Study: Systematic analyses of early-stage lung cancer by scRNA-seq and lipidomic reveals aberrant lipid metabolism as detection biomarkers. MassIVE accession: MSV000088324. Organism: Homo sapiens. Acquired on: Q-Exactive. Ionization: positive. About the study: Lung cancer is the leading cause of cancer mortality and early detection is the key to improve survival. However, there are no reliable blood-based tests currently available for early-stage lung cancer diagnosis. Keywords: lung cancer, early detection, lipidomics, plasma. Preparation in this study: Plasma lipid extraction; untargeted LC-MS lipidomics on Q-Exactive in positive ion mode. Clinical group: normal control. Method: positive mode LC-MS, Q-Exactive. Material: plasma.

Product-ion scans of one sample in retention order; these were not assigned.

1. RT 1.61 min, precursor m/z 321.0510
Mass       Intensity
---------------------
55.055     0.045
71.050     0.080
82.990     0.039
83.050     0.489
97.006     0.062
113.000    0.187
119.071    0.035
127.016    0.206
165.031    0.198
179.047    0.034
183.042    0.088
195.042    1.000
196.046    0.044
201.053    0.039
215.068    0.034
229.003    0.033
279.040    0.040
321.051    0.340

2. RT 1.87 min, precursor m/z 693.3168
Mass       Intensity
---------------------
59.061     0.173
104.108    0.047
152.071    0.084
166.087    0.044
184.074    0.050
210.113    0.162
297.124    0.048
301.156    0.053
345.145    0.055
361.176    0.147
389.171    1.000
390.174    0.137
403.189    0.068
460.189    0.044
478.199    0.082
492.216    0.053
510.225    0.160
541.243    0.069

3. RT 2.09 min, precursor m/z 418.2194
Mass       Intensity
---------------------
91.055     0.035
119.086    1.000
120.089    0.716
121.093    0.192
135.081    0.034

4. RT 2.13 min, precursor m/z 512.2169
Mass       Intensity
---------------------
55.022     0.048
55.055     0.033
83.050     0.385
113.000    0.119
127.016    0.050
165.032    0.146
181.026    0.137
189.032    0.133
195.042    1.000
196.045    0.039
227.047    0.034
245.095    0.045
313.121    0.086
369.184    0.067
439.129    0.300
440.132    0.040
495.192    0.961
496.196    0.172

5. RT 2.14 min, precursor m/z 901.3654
Mass       Intensity
---------------------
437.194    0.113
487.163    1.000
488.167    0.131

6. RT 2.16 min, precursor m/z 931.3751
Mass       Intensity
---------------------
437.195    0.143
517.174    1.000
518.178    0.136

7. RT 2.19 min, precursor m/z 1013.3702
Mass       Intensity
---------------------
127.016    0.065
189.032    0.040
487.163    0.542
488.166    0.072
517.174    0.659
518.177    0.283
519.187    0.211
549.200    1.000
550.204    0.159

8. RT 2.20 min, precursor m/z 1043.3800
Mass       Intensity
---------------------
91.931     0.033
127.016    0.044
517.174    1.000
518.178    0.133
549.200    0.751
550.203    0.130

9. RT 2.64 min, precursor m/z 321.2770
Mass       Intensity
---------------------
88.113     0.045
91.932     0.075
139.074    0.060
195.139    0.103
209.151    1.000
210.154    0.057
211.097    0.079
303.136    0.081
304.140    0.060
305.135    0.083
321.277    0.683

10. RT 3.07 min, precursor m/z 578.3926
Mass       Intensity
---------------------
86.097     0.136
104.108    0.033
125.000    0.062
184.074    1.000
185.077    0.033
520.341    0.201
521.344    0.041

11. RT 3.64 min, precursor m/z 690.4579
Mass       Intensity
---------------------
57.071     0.033
203.107    0.163
259.170    1.000
260.173    0.121

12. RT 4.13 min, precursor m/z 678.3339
Mass       Intensity
---------------------
57.071     0.184
83.050     0.283
91.055     0.048
141.070    0.049
147.117    0.271
163.016    0.043
175.016    0.049
227.047    0.046
239.047    0.105
337.024    0.608
393.087    0.294
469.119    0.128
525.182    0.481
526.185    0.082
581.244    0.783
582.248    0.151
637.307    1.000
638.310    0.259

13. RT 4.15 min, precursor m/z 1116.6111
Mass       Intensity
---------------------
83.086     0.037
91.933     0.269
97.102     0.031
104.108    0.052
155.010    0.032
184.075    0.044
198.054    0.031
280.807    0.030
308.296    0.051
339.290    0.808
340.292    0.121
376.709    0.039
462.298    0.179
480.310    1.000
481.311    0.186
648.268    0.030
842.865    0.038

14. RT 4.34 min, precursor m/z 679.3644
Mass       Intensity
---------------------
59.061     1.000
91.930     0.157
679.374    0.219

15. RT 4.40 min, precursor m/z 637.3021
Mass       Intensity
---------------------
57.071     0.108
83.050     0.256
86.097     0.107
90.993     0.046
91.928     0.116
91.934     0.136
147.117    0.115
184.074    0.429
337.025    0.374
344.123    0.055
393.088    0.228
396.844    0.053
469.120    0.106
525.183    0.363
581.245    0.595
582.247    0.104
612.760    0.050
637.308    1.000

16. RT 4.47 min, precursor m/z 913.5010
Mass       Intensity
---------------------
91.928     0.132
91.934     0.124
104.107    0.101
205.226    0.072
551.186    0.071
557.059    0.075
573.879    0.067
913.511    1.000

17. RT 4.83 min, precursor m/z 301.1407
Mass       Intensity
---------------------
62.061     0.230
91.933     0.037
102.092    0.113
106.066    0.207
301.142    1.000

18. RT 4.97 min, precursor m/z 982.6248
Mass       Intensity
---------------------
91.933     0.109
104.108    0.057
184.074    0.087
188.084    0.073
203.107    0.231
259.170    1.000
260.172    0.103
546.352    0.052

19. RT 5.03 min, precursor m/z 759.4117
Mass       Intensity
---------------------
59.061     1.000
88.113     0.031
184.074    0.159
701.359    0.093
759.413    0.170

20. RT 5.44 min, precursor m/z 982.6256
Mass       Intensity
---------------------
91.933     0.044
184.074    0.037
188.084    0.052
203.107    0.188
219.102    0.030
259.170    1.000
260.173    0.117

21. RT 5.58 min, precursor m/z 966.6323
Mass       Intensity
---------------------
188.084    0.043
203.107    0.202
259.170    1.000
260.173    0.110

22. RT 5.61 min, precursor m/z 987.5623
Mass       Intensity
---------------------
84.007     0.014
86.097     0.064
91.929     0.050
91.935     0.030
153.806    0.013
167.050    0.015
184.074    0.289
512.168    0.018
650.132    0.108
786.604    0.020
909.788    0.019
913.510    0.033
914.514    0.021
987.565    1.000

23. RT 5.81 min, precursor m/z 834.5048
Mass       Intensity
---------------------
59.061     1.000
91.927     0.102
91.934     0.136
184.074    0.045

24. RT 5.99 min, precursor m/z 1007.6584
Mass       Intensity
---------------------
73.943     0.043
86.097     0.124
91.931     0.215
95.937     0.049
104.966    0.049
125.000    0.110
184.074    1.000
259.169    0.239
776.977    0.062
944.722    0.061

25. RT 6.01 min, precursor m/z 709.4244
Mass       Intensity
---------------------
59.061     1.000
86.097     0.034
88.113     0.041
91.928     0.049
91.934     0.074
184.074    0.234
555.153    0.041
650.139    0.391

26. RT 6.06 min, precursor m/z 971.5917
Mass       Intensity
---------------------
86.097     0.232
91.931     0.110
125.001    0.096
184.074    0.788
219.175    0.184
602.246    0.035
857.436    0.110
858.454    0.216
859.457    0.100
869.524    0.204
870.514    0.043
896.499    0.058
897.512    1.000
898.520    0.491
915.512    0.103
916.517    0.043
953.575    0.043
971.603    0.203

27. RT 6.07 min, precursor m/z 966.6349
Mass       Intensity
---------------------
86.097     0.054
91.933     0.105
161.096    0.033
163.039    0.654
163.112    0.121
184.074    0.252
188.083    0.037
203.107    0.247
219.102    0.940
219.122    0.050
219.175    0.273
259.170    1.000
259.197    0.036
260.174    0.133
267.124    0.034
323.187    0.039
597.346    0.033
745.388    0.039

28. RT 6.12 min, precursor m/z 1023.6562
Mass       Intensity
---------------------
76.044     0.052
86.097     0.273
91.933     0.086
125.001    0.074
128.067    0.059
184.074    1.000
203.107    0.121
209.104    0.052
259.170    0.885
260.173    0.127
351.012    0.054
536.806    0.059
762.091    0.078

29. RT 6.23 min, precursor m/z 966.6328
Mass       Intensity
---------------------
203.107    0.181
219.175    0.065
259.170    1.000
260.173    0.101

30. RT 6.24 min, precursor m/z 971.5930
Mass       Intensity
---------------------
86.097     0.238
91.933     0.080
125.001    0.101
184.074    1.000
185.078    0.037
219.175    0.100
301.178    0.038
369.203    0.075
677.393    0.031
703.425    0.036
897.512    0.032
923.565    0.031
938.585    0.183
939.585    0.099
971.586    0.673
